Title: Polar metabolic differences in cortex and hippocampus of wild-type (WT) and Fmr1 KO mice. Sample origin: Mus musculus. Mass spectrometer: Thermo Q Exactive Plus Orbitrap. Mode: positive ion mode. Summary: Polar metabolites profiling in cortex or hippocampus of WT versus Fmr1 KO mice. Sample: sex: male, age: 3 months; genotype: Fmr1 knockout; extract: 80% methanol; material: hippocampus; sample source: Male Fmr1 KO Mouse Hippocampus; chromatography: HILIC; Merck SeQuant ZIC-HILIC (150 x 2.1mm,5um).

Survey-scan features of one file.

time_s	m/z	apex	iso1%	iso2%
3	278.038	4.8e5	-	-
3	105.954	4.7e5	-	-
3	236.028	2.5e5	-	-
3	280.036	2.3e5	-	-
7	423.130	2.2e5	-	-
7	381.120	1.5e5	-	-
7	120.091	2.7e4	-	-
9	212.105	4.6e4	-	-
10	117.066	2.8e4	-	-
12	242.175	3.4e4	-	-
15	221.117	3.1e4	-	-
16	409.271	5.1e5	-	-
16	224.914	4.6e5	-	-
16	226.912	3.6e5	-	-
16	423.130	2.4e5	-	-
16	290.074	2.3e5	-	-
16	274.097	2.3e5	-	-
16	530.529	1.5e5	-	-
16	198.079	1.4e5	-	-
16	382.041	1.4e5	-	-
16	129.048	1.4e5	-	-
16	145.979	1.2e5	-	-
16	292.072	1.2e5	-	-
16	209.107	8.6e4	-	-
16	232.083	6.4e4	-	-
16	147.092	5.8e4	-	-
16	167.118	4.5e4	-	-
16	202.107	4.0e4	-	-
16	233.915	3.8e4	-	-
16	282.279	3.8e4	-	-
16	149.082	3.8e4	-	-
16	215.094	3.1e4	-	-
16	198.149	2.9e4	-	-
16	161.132	2.8e4	-	-
16	125.096	2.6e4	-	-
18	185.082	3.1e4	-	-
18	383.330	2.1e4	-	-
19	177.102	3.1e4	-	-
19	155.081	2.8e4	-	-
20	177.127	2.9e4	-	-
22	263.081	3.1e4	-	-
23	154.053	4.8e4	-	-
23	201.139	3.3e4	-	-
23	203.052	2.9e4	-	-
23	209.154	2.9e4	-	-
23	192.159	2.9e4	-	-
25	181.097	3.4e4	-	-
25	421.173	3.0e4	-	-
25	87.056	2.6e4	-	-
26	279.231	3.6e4	-	-
28	172.112	4.7e5	12	-
28	278.038	4.4e5	-	-
28	191.085	2.1e5	-	-
28	280.036	1.8e5	-	-
28	149.074	1.5e5	-	-
28	381.120	1.2e5	-	-
28	238.026	1.1e5	-	-
28	329.071	6.2e4	-	-
28	383.117	5.0e4	-	-
28	146.009	4.7e4	-	-
28	189.122	3.8e4	-	-
28	103.087	3.5e4	-	-
28	238.167	3.2e4	-	-
28	181.122	3.1e4	-	-
28	187.144	2.5e4	-	-
29	224.914	3.1e5	-	-
29	226.912	3.1e5	-	-
29	236.027	2.4e5	-	-
29	369.083	2.2e5	-	-
29	411.094	2.0e5	-	-
29	327.073	1.2e5	-	-
29	371.081	9.8e4	-	-
29	228.911	4.6e4	-	-
29	130.065	4.3e4	-	-
29	124.112	2.7e4	-	-
29	195.138	2.4e4	-	-
31	281.247	3.3e4	-	-
31	214.216	3.1e4	-	-
31	82.066	2.9e4	-	-
31	108.056	2.5e4	-	-
32	203.183	3.6e4	-	-
32	177.055	3.0e4	-	-
34	184.133	3.0e4	-	-
34	214.180	2.4e4	-	-
34	112.095	2.4e4	-	-
37	156.050	3.3e4	-	-
38	164.115	2.7e4	-	-
38	212.128	2.5e4	-	-
38	235.205	2.5e4	-	-
38	92.058	2.5e4	-	-
39	183.186	3.5e5	-	-
39	216.157	2.8e5	-	-
39	243.185	2.6e5	-	-
39	213.138	9.7e4	-	-
39	229.170	9.0e4	-	-
39	294.254	8.7e4	-	-
39	239.248	5.7e4	-	-
39	256.169	5.6e4	-	-
39	233.078	5.5e4	-	-
39	161.107	4.2e4	-	-
